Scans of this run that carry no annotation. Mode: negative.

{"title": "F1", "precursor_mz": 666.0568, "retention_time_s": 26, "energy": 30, "ms2": {"666.057": 999, "593.423": 22}}

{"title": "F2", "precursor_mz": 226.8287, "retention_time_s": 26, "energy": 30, "ms2": {"99.926": 999, "79.959": 49, "78.920": 40, "96.962": 21}}

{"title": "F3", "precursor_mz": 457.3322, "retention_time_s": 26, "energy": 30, "ms2": {"457.333": 999, "283.168": 8}}

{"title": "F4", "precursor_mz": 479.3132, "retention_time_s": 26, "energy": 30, "ms2": {"479.315": 999, "96.958": 29, "457.319": 9}}

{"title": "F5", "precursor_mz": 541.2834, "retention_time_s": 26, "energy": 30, "ms2": {"461.326": 999}}

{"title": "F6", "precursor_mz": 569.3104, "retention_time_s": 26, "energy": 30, "ms2": {"489.359": 999}}

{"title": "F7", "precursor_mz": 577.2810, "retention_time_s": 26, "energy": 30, "ms2": {"577.283": 999, "257.209": 11, "243.198": 8, "575.437": 8, "241.215": 6, "457.335": 6}}

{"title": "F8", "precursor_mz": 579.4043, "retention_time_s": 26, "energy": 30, "ms2": {"579.406": 999, "323.166": 23}}

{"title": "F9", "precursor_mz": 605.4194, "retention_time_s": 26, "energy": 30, "ms2": {"605.424": 999, "579.406": 71, "363.224": 16, "323.167": 15, "257.208": 8, "579.458": 6}}

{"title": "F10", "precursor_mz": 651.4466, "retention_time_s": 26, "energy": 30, "ms2": {"651.443": 999, "395.211": 10, "605.427": 8, "649.370": 6}}

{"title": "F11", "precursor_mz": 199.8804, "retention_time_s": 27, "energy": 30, "ms2": {"141.908": 999, "57.977": 179, "97.916": 140, "126.906": 65}}

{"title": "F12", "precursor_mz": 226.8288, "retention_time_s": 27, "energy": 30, "ms2": {"99.926": 999, "226.833": 237, "96.961": 31, "78.921": 31, "135.013": 27}}

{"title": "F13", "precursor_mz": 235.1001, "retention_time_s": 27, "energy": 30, "ms2": {"96.960": 999, "79.960": 71, "65.999": 27}}

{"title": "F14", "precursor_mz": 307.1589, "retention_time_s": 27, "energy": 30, "ms2": {"307.155": 999, "96.960": 800, "112.045": 74, "79.961": 36}}

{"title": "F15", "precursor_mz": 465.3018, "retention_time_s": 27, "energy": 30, "ms2": {"465.303": 999, "96.960": 37}}

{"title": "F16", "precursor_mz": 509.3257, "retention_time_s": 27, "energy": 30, "ms2": {"509.325": 999, "465.304": 49}}

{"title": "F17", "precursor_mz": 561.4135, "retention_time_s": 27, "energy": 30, "ms2": {"227.198": 999, "319.184": 493, "241.223": 466, "241.210": 410, "509.328": 325, "271.847": 317, "333.203": 219, "333.223": 219, "349.880": 135, "319.209": 129, "307.143": 126}}

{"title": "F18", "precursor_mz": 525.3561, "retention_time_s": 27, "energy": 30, "ms2": {"525.357": 999, "519.360": 10, "523.695": 7}}

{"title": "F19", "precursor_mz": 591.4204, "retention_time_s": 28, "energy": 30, "ms2": {"591.418": 999, "257.209": 201, "349.204": 31, "563.394": 10, "333.205": 9, "363.220": 8, "335.189": 7, "309.150": 5}}

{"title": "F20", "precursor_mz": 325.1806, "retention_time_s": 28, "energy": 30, "ms2": {"325.180": 999, "183.010": 87, "96.959": 28, "311.163": 6, "184.020": 6}}

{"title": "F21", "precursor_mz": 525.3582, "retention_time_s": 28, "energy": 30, "ms2": {"525.358": 999, "523.681": 9, "369.196": 8}}

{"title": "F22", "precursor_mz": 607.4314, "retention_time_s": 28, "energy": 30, "ms2": {"607.430": 999, "323.157": 9, "575.431": 7}}

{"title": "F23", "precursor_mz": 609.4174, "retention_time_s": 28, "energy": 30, "ms2": {"609.416": 999, "607.431": 8, "325.143": 7}}

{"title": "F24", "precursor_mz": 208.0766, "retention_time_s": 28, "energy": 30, "ms2": {"96.961": 999, "79.958": 82, "95.951": 21}}

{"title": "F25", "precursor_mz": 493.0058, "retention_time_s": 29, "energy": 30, "ms2": {"126.906": 999, "303.095": 78, "276.081": 69, "246.076": 54, "96.961": 36, "196.058": 24, "166.052": 24, "249.076": 24}}

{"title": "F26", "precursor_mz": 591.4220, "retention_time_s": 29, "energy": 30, "ms2": {"591.426": 999, "257.210": 219, "349.203": 80, "241.215": 51, "333.208": 21}}

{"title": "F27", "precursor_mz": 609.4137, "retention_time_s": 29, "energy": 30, "ms2": {"609.417": 999, "353.177": 9, "325.145": 6}}

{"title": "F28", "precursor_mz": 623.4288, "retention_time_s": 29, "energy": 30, "ms2": {"623.430": 999, "339.159": 9, "609.412": 8}}

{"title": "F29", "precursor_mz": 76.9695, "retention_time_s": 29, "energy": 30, "ms2": {"59.969": 999, "76.971": 337}}

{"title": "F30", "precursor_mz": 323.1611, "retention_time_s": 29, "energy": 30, "ms2": {"323.157": 999, "96.958": 118, "112.039": 52, "65.998": 51, "108.010": 27, "120.010": 27, "259.198": 21, "183.012": 18, "52.021": 14, "184.011": 13, "59.017": 13, "80.012": 9, "79.959": 6}}

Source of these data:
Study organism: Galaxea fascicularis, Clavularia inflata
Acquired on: ABI Sciex 6600 TripleTOF
Sample: treatment: heat stress (33 °C); material: whole coral holobiont; method: HILIC, negative mode; time: 72 h; chromatography: HILIC; ACQUITY UPLC BEH Amide (100 x 2.1mm,1.7um)
Dataset: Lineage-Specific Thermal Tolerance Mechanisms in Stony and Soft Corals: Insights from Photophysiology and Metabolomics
